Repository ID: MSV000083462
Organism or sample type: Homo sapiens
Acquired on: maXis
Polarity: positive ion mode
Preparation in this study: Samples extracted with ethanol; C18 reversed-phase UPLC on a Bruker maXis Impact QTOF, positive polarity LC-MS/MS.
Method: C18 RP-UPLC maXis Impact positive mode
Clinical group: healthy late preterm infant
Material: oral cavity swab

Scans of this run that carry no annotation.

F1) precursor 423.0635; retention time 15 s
# intense (> 20 %)
185.0429 203.0537 365.1068
# moderate (5–20 %)
366.1102
# faint (≤ 5 %)
204.0572 367.1124

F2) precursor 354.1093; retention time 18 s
# intense (> 20 %)
85.0296 143.0186 161.0306 173.0304 185.0306 203.0415 245.0515 246.0529 247.0513 263.0622
# moderate (5–20 %)
97.0290 127.0391 155.0206 215.0395

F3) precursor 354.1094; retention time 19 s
# intense (> 20 %)
161.0299 173.0305 185.0304 203.0422 245.0513 246.0522 263.0621
# moderate (5–20 %)
97.0288 127.0393 143.0201 155.0194 215.0421 247.0485 257.0506

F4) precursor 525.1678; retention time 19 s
# intense (> 20 %)
85.0296 127.0394 136.0768 145.0503 165.0554 182.0822 183.0508 192.0558 245.0499 263.0600 347.0949 365.1038
# moderate (5–20 %)
203.0496 246.0520

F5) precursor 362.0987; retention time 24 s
# intense (> 20 %)
185.0432 203.0534
# moderate (5–20 %)
127.0401 145.0500 163.0770
# faint (≤ 5 %)
85.0291 97.0286 105.0340 177.0074 191.0393 219.0193 221.0639 261.0280 279.0432

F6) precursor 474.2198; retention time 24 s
# intense (> 20 %)
86.0963 132.1027 365.1367
# moderate (5–20 %)
132.0780 133.1032 145.0503 159.0309 163.0748 233.0789 261.1090 262.1161 279.0528 365.1074 366.1393

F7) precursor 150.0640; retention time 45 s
# intense (> 20 %)
77.0406 95.0495 105.0360
# moderate (5–20 %)
106.0422
# faint (≤ 5 %)
95.0876

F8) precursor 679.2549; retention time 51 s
# intense (> 20 %)
337.1068 365.1386 366.1415
# moderate (5–20 %)
338.1122
# faint (≤ 5 %)
367.1443

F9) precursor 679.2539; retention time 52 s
# intense (> 20 %)
337.1066 365.1389 366.1411
# moderate (5–20 %)
338.1106
# faint (≤ 5 %)
367.1418

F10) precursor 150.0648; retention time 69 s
# intense (> 20 %)
95.0501 105.0366
# moderate (5–20 %)
77.0408 106.0386
# faint (≤ 5 %)
104.0112 122.0211 137.0340

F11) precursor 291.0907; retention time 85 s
# intense (> 20 %)
123.0464 139.0415 147.0465
# moderate (5–20 %)
119.0524 140.0442 143.0520 161.0633 165.0573 179.0724 189.0566 207.0686 245.0395
# faint (≤ 5 %)
111.0477 124.0477

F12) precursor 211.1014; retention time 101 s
# intense (> 20 %)
105.0358 149.0627
# moderate (5–20 %)
77.0413 95.0513 150.0669
# faint (≤ 5 %)
106.0382

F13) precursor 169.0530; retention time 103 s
# intense (> 20 %)
111.0101 126.0344 141.0572
# moderate (5–20 %)
69.0000 81.0326 84.9617 112.0166 124.0182
# faint (≤ 5 %)
79.0551 96.0189 97.0304 98.0402 109.0639 111.0465

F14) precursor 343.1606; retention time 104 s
# intense (> 20 %)
105.0357 163.0783
# moderate (5–20 %)
106.0392 164.0815 181.0523
# faint (≤ 5 %)
140.0515 149.0650 153.0587 212.9868

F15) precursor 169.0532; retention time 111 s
# intense (> 20 %)
111.0100 126.0337 141.0574
# moderate (5–20 %)
68.9996 112.0143
# faint (≤ 5 %)
81.0345 84.9618 85.0307 96.0225 111.0493 124.0198 127.0421 142.0607 154.0259

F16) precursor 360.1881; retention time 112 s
# intense (> 20 %)
105.0367 163.0793 181.0524
# moderate (5–20 %)
164.0808
# faint (≤ 5 %)
140.0493 153.0504 167.0703 182.0582 197.0150 259.0552

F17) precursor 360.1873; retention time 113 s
# intense (> 20 %)
105.0360 163.0786 181.0542
# moderate (5–20 %)
106.0406 149.0639 164.0809
# faint (≤ 5 %)
215.0294

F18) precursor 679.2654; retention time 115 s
# intense (> 20 %)
337.1111 365.1427 366.1468
# moderate (5–20 %)
338.1130
# faint (≤ 5 %)
339.1158 367.1508

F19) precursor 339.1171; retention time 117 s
# intense (> 20 %)
105.0359 163.0794 337.1123
# moderate (5–20 %)
215.0263 217.0446 235.0518

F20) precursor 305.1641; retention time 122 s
# intense (> 20 %)
137.0635 305.1642
# faint (≤ 5 %)
122.0390 138.0666 139.0438 168.9994 181.0704 182.0733 199.0327 212.9864 213.0978 215.0254 217.0453 233.0155

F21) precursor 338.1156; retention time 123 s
# intense (> 20 %)
105.0394 215.0297 338.1149
# moderate (5–20 %)
149.0649 235.0562

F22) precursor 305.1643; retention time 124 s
# intense (> 20 %)
137.0626 305.1641
# faint (≤ 5 %)
105.0358 122.0395 138.0656 149.0622 151.0816 181.0686 197.0172 215.0294 217.0441 247.0883

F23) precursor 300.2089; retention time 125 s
# intense (> 20 %)
89.0626 137.0629
# moderate (5–20 %)
105.0355 122.0368 133.0875 138.0655 149.0623 150.9892 181.0559 215.0277 241.0884

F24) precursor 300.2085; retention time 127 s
# intense (> 20 %)
137.0630
# moderate (5–20 %)
89.0618 105.0372 122.0418 133.0884 177.1198
# faint (≤ 5 %)
151.0807 153.0746 182.0742 219.0583 281.1483

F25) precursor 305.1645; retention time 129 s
# intense (> 20 %)
305.1643
# moderate (5–20 %)
137.0634
# faint (≤ 5 %)
105.0340 122.0379 123.0479 129.0611 138.0677 149.0672 181.0689 203.0646 215.0280 223.0324 235.0561 241.0919

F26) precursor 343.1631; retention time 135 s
# intense (> 20 %)
105.0367 153.0602 163.0801 185.0868
# moderate (5–20 %)
106.0409 154.0681 164.0822 181.0527
# faint (≤ 5 %)
123.0505 125.0636 140.0518 170.0611 215.0243

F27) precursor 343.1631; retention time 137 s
# intense (> 20 %)
105.0369 153.0584 163.0804 181.0547 185.0859
# moderate (5–20 %)
125.0639 154.0658 164.0840
# faint (≤ 5 %)
106.0412 123.0448 139.0405 149.0654 170.0626 182.0564

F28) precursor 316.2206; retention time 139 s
# intense (> 20 %)
102.0946 105.0371 149.0641
# moderate (5–20 %)
123.1202 128.1106 150.0672 316.2224
# faint (≤ 5 %)
81.0734 84.0836 95.0881 103.0967 106.0398 115.0423 124.1236

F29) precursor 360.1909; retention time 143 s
# intense (> 20 %)
105.0375 163.0798
# moderate (5–20 %)
106.0409 164.0845 167.0750 181.0545 201.0461 219.0592
# faint (≤ 5 %)
87.0437 153.0599 182.0570 185.0834 217.0797

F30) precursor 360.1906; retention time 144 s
# intense (> 20 %)
105.0367 163.0804 167.0752
# moderate (5–20 %)
106.0392 164.0843 181.0548 215.0303
# faint (≤ 5 %)
87.0462 123.0495 185.0870 197.0184 261.0753

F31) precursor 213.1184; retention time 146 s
# intense (> 20 %)
105.0369 149.0647 167.0762
# moderate (5–20 %)
77.0399 95.0532 106.0430 107.0508 123.0484 135.0845
# faint (≤ 5 %)
78.0482 84.9621 103.0586 124.0556 168.0807

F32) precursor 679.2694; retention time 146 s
# intense (> 20 %)
337.1142 365.1455 366.1498
# moderate (5–20 %)
338.1189
# faint (≤ 5 %)
339.1208 367.1512 397.1565

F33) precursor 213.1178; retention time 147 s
# intense (> 20 %)
105.0377 107.0520 149.0645 167.0752
# moderate (5–20 %)
77.0419 79.0583 95.0526 103.0578 105.0748 106.0414 115.0580 123.0477 124.0552 137.0650

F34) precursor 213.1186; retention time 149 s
# intense (> 20 %)
105.0378 107.0524 149.0651 167.0755
# moderate (5–20 %)
77.0414 84.9591 91.0567 95.0524 99.0470 103.0566 106.0416 123.0464 135.0848 150.0687

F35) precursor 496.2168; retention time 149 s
# intense (> 20 %)
153.0598 185.0865
# moderate (5–20 %)
154.0667 170.0622 186.0897 194.0627 197.0875 209.0883 227.0997 251.1338
# faint (≤ 5 %)
133.0535 167.0757 263.0991 281.1114

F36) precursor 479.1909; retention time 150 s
# intense (> 20 %)
153.0590 167.0760 178.0668 182.0632 185.0865 194.0637 195.0703 197.0865 209.0877 227.0989 251.1007 251.1325 263.0994 281.1100

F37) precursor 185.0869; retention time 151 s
# intense (> 20 %)
95.0154 110.0409 111.0479 125.0640 127.0436 139.0438 153.0591 154.0672
# moderate (5–20 %)
99.0474 109.0306 121.0430 140.0505 155.0387 169.0543

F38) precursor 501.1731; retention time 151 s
# intense (> 20 %)
501.1737
# moderate (5–20 %)
185.0871
# faint (≤ 5 %)
153.0597 186.0900 219.0237 251.1369 259.0745 268.0787 301.0706 313.0659 317.0956 403.1046 445.1224 471.1248

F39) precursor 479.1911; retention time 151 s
# intense (> 20 %)
153.0597 167.0758 178.0686 185.0866 194.0635 195.0707 197.0869 209.0874 227.0987 251.0995 251.1326 263.0995 281.1109
# moderate (5–20 %)
170.0633

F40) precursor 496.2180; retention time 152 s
# intense (> 20 %)
185.0867
# moderate (5–20 %)
115.0424 133.0536 153.0597 154.0664 170.0636 186.0903 194.0648 197.0881 209.0887 227.0982 251.1336 281.1086 403.1033

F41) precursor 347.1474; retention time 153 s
# intense (> 20 %)
153.0591 154.0673 185.0865 211.0818
# moderate (5–20 %)
106.0692 125.0638 139.0443 155.0718 160.0481 170.0623 186.0905
# faint (≤ 5 %)
174.0588 212.0871 225.0974

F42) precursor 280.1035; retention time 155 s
# intense (> 20 %)
92.0531 108.0483 124.0913 156.0171 204.0509
# moderate (5–20 %)
110.0639 122.0759 125.0941 186.0397 205.0537 213.1209
# faint (≤ 5 %)
95.0643 109.0517 157.0201

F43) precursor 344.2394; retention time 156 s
# intense (> 20 %)
89.0633 105.0376 133.0907 163.0808
# moderate (5–20 %)
90.0674 95.0515 106.0407 164.0849 177.1182 185.0873 283.1842 327.2115
# faint (≤ 5 %)
134.0946 165.0923

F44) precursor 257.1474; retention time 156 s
# intense (> 20 %)
105.0739 133.0712 137.0644
# moderate (5–20 %)
79.0593 102.0942 105.0377 107.0545 109.0674 111.0836 122.0392 135.0839 163.0801 165.0996 219.1583

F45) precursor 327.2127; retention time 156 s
# intense (> 20 %)
89.0634 133.0909 325.1766
# moderate (5–20 %)
87.0493 105.0391 149.0681 211.0834 228.1699 293.1996 307.1621
# faint (≤ 5 %)
149.1027 177.1208 199.0704 325.1362

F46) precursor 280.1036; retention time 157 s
# intense (> 20 %)
92.0531 108.0484 124.0915 156.0172 204.0510
# moderate (5–20 %)
110.0637 122.0759 125.0940 186.0400 205.0538 213.1210
# faint (≤ 5 %)
95.0641 109.0516 157.0200

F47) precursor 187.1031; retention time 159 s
# intense (> 20 %)
79.0579 81.0732 95.0889 105.0736 123.0850
# moderate (5–20 %)
67.0571 91.0572 93.0740 95.0532 96.0920 105.0506
# faint (≤ 5 %)
77.0418 125.0630 133.0701

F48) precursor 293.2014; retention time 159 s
# intense (> 20 %)
102.0952 123.1212 145.0548 202.1141
# moderate (5–20 %)
81.0734 84.0837 99.0476 101.0269 128.1113 193.1462 203.1170 228.1323
# faint (≤ 5 %)
123.0493 124.1240

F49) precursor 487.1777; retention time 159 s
# intense (> 20 %)
209.0857 301.0833
# moderate (5–20 %)
302.0859 303.0810
# faint (≤ 5 %)
210.0886 226.0340

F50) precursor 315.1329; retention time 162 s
# intense (> 20 %)
105.0377 149.0649
# moderate (5–20 %)
150.0685
# faint (≤ 5 %)
106.0416

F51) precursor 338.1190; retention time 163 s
# intense (> 20 %)
197.0206 257.0789 338.1190

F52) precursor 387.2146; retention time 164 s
# intense (> 20 %)
95.0894 102.0949 123.0848 135.1219 149.1012 161.1381 165.1328 189.1338 207.1449
# moderate (5–20 %)
113.0643 119.0898 123.1222 147.1228 179.1491

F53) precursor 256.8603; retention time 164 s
# intense (> 20 %)
81.0731 102.0951 123.1212 145.0547 202.1147
# moderate (5–20 %)
84.0850 85.0679 95.0891 99.0485 101.0268 128.1119
# faint (≤ 5 %)
103.0974 124.1246 203.1183

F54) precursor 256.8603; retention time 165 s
# intense (> 20 %)
81.0734 102.0951 123.1210 145.0549 202.1144
# moderate (5–20 %)
84.0846 95.0893 99.0490 101.0272 103.0984 128.1115
# faint (≤ 5 %)
79.0577 124.1235 146.0587

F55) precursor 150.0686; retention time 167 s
# intense (> 20 %)
77.0415 95.0532 105.0386
# moderate (5–20 %)
106.0420
# faint (≤ 5 %)
78.0453

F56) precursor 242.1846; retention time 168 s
# intense (> 20 %)
126.0593
# moderate (5–20 %)
81.0750 95.0517 102.0947 105.0728 107.0905 121.1049 123.1210 135.0865 145.0548 149.1030 202.1171 207.1462 240.1305

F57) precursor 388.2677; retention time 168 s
# intense (> 20 %)
89.0634 133.0909 177.1193
# moderate (5–20 %)
134.0924 327.2121 371.2420
# faint (≤ 5 %)
87.0475 95.0899 107.0748 174.1179 178.1225 221.1479 239.1553 283.1834

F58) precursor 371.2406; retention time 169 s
# intense (> 20 %)
89.0640 133.0907 177.1175
# moderate (5–20 %)
105.0366 126.0588 127.0811 134.0946 149.0643 179.0811 227.0686 301.0163 369.2062
# faint (≤ 5 %)
137.0598 175.0778

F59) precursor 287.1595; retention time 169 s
# intense (> 20 %)
107.0529 163.0813 167.0763
# moderate (5–20 %)
105.0752 135.0862 154.0694 168.0794 180.0836 195.1085
# faint (≤ 5 %)
103.0585 109.0683 131.0546 137.0665 202.1146

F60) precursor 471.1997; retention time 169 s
# intense (> 20 %)
234.0952 471.1996
# moderate (5–20 %)
185.0485 235.0987 259.0875 283.1640 441.1844
# faint (≤ 5 %)
181.0550 202.0528 219.0713 225.0822 233.0823 249.1190 261.1202
